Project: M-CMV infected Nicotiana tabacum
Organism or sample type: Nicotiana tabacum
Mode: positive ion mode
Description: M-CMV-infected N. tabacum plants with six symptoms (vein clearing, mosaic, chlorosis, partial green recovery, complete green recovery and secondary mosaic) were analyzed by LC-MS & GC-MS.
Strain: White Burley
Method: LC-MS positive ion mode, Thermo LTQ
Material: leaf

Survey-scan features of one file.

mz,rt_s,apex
434.4,167,1.5e4
384.2,167,1.4e4
260.1,167,1.4e4
501.0,167,1.3e4
536.3,167,1.2e4
156.2,167,1.2e4
326.1,167,1.2e4
367.4,167,9.3e3
361.2,167,9.2e3
493.9,167,8.7e3
287.1,167,2.8e4
640.7,167,1.7e4
388.2,167,1.6e4
160.2,167,1.5e4
419.4,167,1.3e4
758.3,167,1.0e4
673.2,167,9.2e3
179.2,168,1.1e4
283.3,168,1.1e4
441.2,168,9.5e3
725.3,168,9.0e3
282.2,168,2.0e4
310.1,168,1.7e4
309.2,168,1.6e4
440.2,168,1.5e4
484.5,168,1.1e4
379.4,168,9.9e3
374.2,169,2.4e4
187.1,169,2.1e4
496.4,169,1.3e4
193.2,169,1.0e4
867.1,169,9.0e3
358.3,169,4.5e4
424.2,169,3.5e4
429.4,169,2.6e4
353.1,169,2.2e4
578.5,169,1.6e4
782.7,169,1.5e4
405.5,169,1.4e4
291.0,169,1.3e4
